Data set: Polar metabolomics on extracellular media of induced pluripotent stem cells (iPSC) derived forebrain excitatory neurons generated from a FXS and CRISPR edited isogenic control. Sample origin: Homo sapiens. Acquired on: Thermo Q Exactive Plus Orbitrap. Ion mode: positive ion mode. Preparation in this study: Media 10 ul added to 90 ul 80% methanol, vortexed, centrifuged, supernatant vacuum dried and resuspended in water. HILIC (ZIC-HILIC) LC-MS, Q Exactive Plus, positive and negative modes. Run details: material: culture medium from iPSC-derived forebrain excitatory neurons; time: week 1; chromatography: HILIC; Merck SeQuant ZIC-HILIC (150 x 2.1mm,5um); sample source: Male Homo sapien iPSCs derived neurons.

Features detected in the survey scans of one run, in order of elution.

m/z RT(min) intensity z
95.086 10.34 2.6e4 -
167.081 10.34 2.1e4 -
139.098 10.37 2.3e5 -
266.109 10.37 1.7e5 -
427.095 10.37 1.4e5 -
167.013 10.37 5.0e4 -
222.920 10.37 4.2e4 -
182.081 10.37 2.8e4 -
81.045 10.39 3.3e5 -
120.972 10.39 8.3e4 -
155.982 10.39 6.2e4 -
143.118 10.39 5.9e4 -
156.981 10.39 5.3e4 -
218.039 10.39 3.5e4 -
165.102 10.39 3.2e4 -
156.150 10.39 2.9e4 -
83.061 10.41 3.3e5 -
265.097 10.41 1.1e5 -
197.008 10.41 7.8e4 -
156.070 10.41 4.8e4 -
203.956 10.41 4.5e4 -
113.030 10.41 4.2e4 -
212.033 10.41 3.5e4 -
265.131 10.41 3.2e4 -
252.144 10.41 3.2e4 -
116.062 10.41 2.9e4 -
139.098 10.44 2.5e5 -
449.077 10.44 4.8e4 -
233.124 10.44 4.8e4 -
181.031 10.44 4.7e4 -
226.936 10.44 4.6e4 -
149.082 10.44 4.5e4 -
135.092 10.44 2.5e4 -
255.018 10.44 2.5e4 -
146.044 10.46 1.2e5 -
163.098 10.46 1.2e5 -
105.070 10.46 3.7e4 -
147.055 10.46 3.4e4 -
483.015 10.46 2.9e4 -
192.102 10.46 2.8e4 -
145.047 10.46 2.8e4 -
175.144 10.49 4.2e4 -
137.082 10.49 3.4e4 -
152.107 10.49 3.1e4 -
295.094 10.51 1.2e5 -
156.070 10.51 4.4e4 -
154.098 10.51 4.0e4 -
208.170 10.51 3.8e4 -
442.147 10.54 2.9e5 1
464.129 10.54 8.6e4 -
195.974 10.54 7.9e4 -
171.959 10.54 5.0e4 -
236.897 10.54 4.1e4 -
164.107 10.54 3.5e4 -
167.093 10.54 3.5e4 -
313.104 10.54 2.4e4 -
140.997 10.54 2.0e4 -
142.948 10.56 1.2e5 -
101.116 10.56 3.7e4 -
82.053 10.56 3.7e4 -
183.078 10.56 2.9e4 -
174.112 10.56 2.5e4 -
118.123 10.56 2.3e4 -
107.071 10.56 2.3e4 -
164.930 10.58 1.2e5 -
186.912 10.58 3.9e4 -
118.092 10.58 3.8e4 -
206.067 10.58 3.4e4 -
198.906 10.58 2.8e4 -
170.081 10.61 4.4e4 -
201.984 10.61 3.5e4 -
173.165 10.61 3.0e4 -
100.025 10.61 2.6e4 -
103.055 10.61 2.4e4 -
143.011 10.61 2.3e4 -
160.116 10.61 2.0e4 -
105.111 10.63 4.9e5 -
104.071 10.63 3.7e5 1
201.973 10.63 6.0e4 -
220.920 10.63 4.7e4 -
239.932 10.63 4.5e4 -
345.126 10.63 3.2e4 -
168.946 10.63 3.1e4 -
118.099 10.63 2.1e4 -
290.034 10.66 2.9e4 -
323.145 10.68 1.2e5 -
186.944 10.68 1.1e5 -
136.950 10.68 8.7e4 -
203.007 10.68 8.3e4 -
148.087 10.68 3.6e4 -
202.108 10.68 2.9e4 -
107.050 10.68 2.8e4 -
134.118 10.71 7.5e4 -
217.950 10.71 6.5e4 -
223.954 10.71 4.2e4 -
160.097 10.71 3.3e4 -
221.074 10.71 3.0e4 -
195.113 10.71 2.2e4 -
251.160 10.71 1.9e4 -
182.092 10.73 3.4e4 -
170.093 10.73 2.8e4 -
190.134 10.73 2.4e4 -
187.108 10.73 2.2e4 -
168.065 10.73 2.1e4 -
203.150 10.75 4.9e5 1
162.929 10.75 8.2e4 -
144.927 10.75 6.4e4 -
322.951 10.75 4.0e4 -
150.077 10.75 3.8e4 -
212.033 10.75 3.5e4 -
168.077 10.75 3.3e4 -
341.983 10.75 2.9e4 -
118.074 10.75 2.2e4 -
149.071 10.78 3.3e4 -
196.133 10.78 2.4e4 -
300.969 10.80 9.0e4 -
173.129 10.80 4.0e4 -
261.088 10.80 2.9e4 -
122.060 10.80 2.8e4 -
156.150 10.80 2.6e4 -
170.065 10.80 2.4e4 -
126.103 10.80 2.4e4 -
274.910 10.80 2.3e4 -
316.188 10.80 2.0e4 -
74.103 10.80 1.8e4 -
104.111 10.83 4.3e4 -
156.084 10.83 3.5e4 -
135.077 10.83 3.4e4 -
357.961 10.83 2.8e4 -
142.098 10.83 2.6e4 -
108.056 10.83 2.4e4 -
278.988 10.85 7.0e4 -
181.097 10.85 2.5e4 -
170.129 10.85 2.2e4 -
257.006 10.88 9.4e4 -
156.070 10.88 3.6e4 -
173.165 10.88 2.7e4 -
133.097 10.88 2.7e4 -
120.092 10.88 2.6e4 -
186.149 10.88 2.3e4 -
223.945 10.90 5.6e4 -
239.923 10.90 5.4e4 -
204.913 10.90 4.3e4 -
118.092 10.90 3.3e4 -
153.066 10.90 2.9e4 -
222.911 10.90 2.8e4 -
132.056 10.90 2.7e4 -
97.085 10.90 2.4e4 -
199.176 10.90 1.8e4 -
104.071 10.92 3.7e5 -
202.997 10.92 1.5e5 -
224.979 10.92 1.1e5 -
240.957 10.92 9.1e4 -
156.042 10.92 8.4e4 -
215.094 10.92 3.9e4 -
134.081 10.92 2.7e4 -
244.024 10.95 9.4e4 -
106.053 10.95 3.9e4 -
303.902 10.95 3.6e4 -
238.144 10.95 2.2e4 -
119.093 10.95 1.9e4 -
262.888 10.97 2.3e5 -
167.154 10.97 1.3e5 -
221.008 10.97 6.0e4 -
322.946 10.97 3.6e4 -
470.143 10.97 2.9e4 -
227.102 10.97 2.6e4 -
167.082 10.97 2.5e4 -
240.108 10.97 2.2e4 -
166.134 10.97 2.1e4 -
174.076 11.00 1.0e5 -
212.084 11.00 6.5e4 -
212.105 11.00 6.2e4 -
204.995 11.00 2.8e4 -
278.862 11.00 2.3e4 -
486.858 11.02 4.8e4 -
214.082 11.02 3.2e4 -
74.091 11.02 2.7e4 -
113.060 11.02 2.3e4 -
292.942 11.05 1.2e5 -
396.914 11.05 5.3e4 -
252.977 11.05 2.8e4 -
159.100 11.05 2.5e4 -
182.081 11.05 2.5e4 -
183.965 11.07 7.9e4 -
285.964 11.07 5.7e4 -
470.881 11.07 5.5e4 -
166.014 11.07 4.6e4 -
220.916 11.07 4.5e4 -
465.926 11.07 4.0e4 -
309.964 11.07 3.0e4 -
481.903 11.07 2.7e4 -
118.073 11.07 2.6e4 -
491.814 11.07 2.6e4 -
412.891 11.07 2.4e4 -
368.942 11.07 2.2e4 -
238.180 11.07 2.2e4 -
257.149 11.07 2.1e4 -
142.939 11.10 3.5e5 -
212.087 11.10 5.9e4 -
